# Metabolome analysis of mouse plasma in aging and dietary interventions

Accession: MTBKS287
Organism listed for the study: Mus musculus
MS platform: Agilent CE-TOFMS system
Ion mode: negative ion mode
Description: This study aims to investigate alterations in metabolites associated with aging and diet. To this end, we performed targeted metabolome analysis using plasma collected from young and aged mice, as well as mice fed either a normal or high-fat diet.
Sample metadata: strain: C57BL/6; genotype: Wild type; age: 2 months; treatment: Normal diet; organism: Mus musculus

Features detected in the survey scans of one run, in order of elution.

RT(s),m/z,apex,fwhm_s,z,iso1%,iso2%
1444,61.884,1.5e3,5,-,-,-
1446,118.927,1.8e3,5,-,-,-
1446,121.765,1.6e3,5,-,-,-
1447,60.117,9.2e3,3,-,-,-
1447,118.971,1.8e3,7,-,-,-
1447,682.021,1.8e3,28,-,-,-
1448,119.656,1.3e4,7,-,-,-
1448,58.976,4.4e3,5,-,-,-
1448,61.094,3.2e3,4,-,-,-
1448,121.214,2.4e3,4,-,-,-
1448,121.689,1.7e3,6,-,-,-
1448,121.727,1.6e3,4,-,-,-
1448,118.337,2.2e3,10,-,-,-
1450,121.143,3.2e3,5,-,-,-
1450,120.997,2.5e3,5,-,-,-
1450,119.937,7.4e3,5,-,-,-
1450,60.854,2.9e3,5,-,-,-
1451,92.152,8.4e3,5,-,-,-
1451,118.514,1.9e3,5,-,-,-
1452,58.910,4.2e3,9,-,-,-
1452,58.506,2.4e3,7,-,-,-
1452,61.897,1.5e3,9,-,-,-
1454,180.080,2.3e3,45,-,-,-
1454,61.299,2.2e3,5,-,-,-
1454,92.336,2.2e3,6,-,-,-
1454,180.029,1.2e4,36,-,-,-
1454,58.937,4.6e3,8,-,-,-
1454,121.182,2.7e3,6,-,-,-
1454,118.198,2.2e3,5,-,-,-
1454,118.895,1.8e3,10,-,-,-
1455,58.749,4.3e3,5,-,-,-
1455,121.470,2.0e3,5,-,-,-
1455,61.637,1.7e3,7,-,-,-
1455,61.778,1.5e3,5,-,-,-
1455,696.026,1.5e3,9,-,-,-
1456,61.090,3.5e3,21,-,-,-
1456,62.030,2.5e3,3,-,-,-
1457,60.759,3.1e3,4,-,-,-
1457,61.691,1.5e3,8,-,-,-
1458,59.895,8.6e3,8,-,-,-
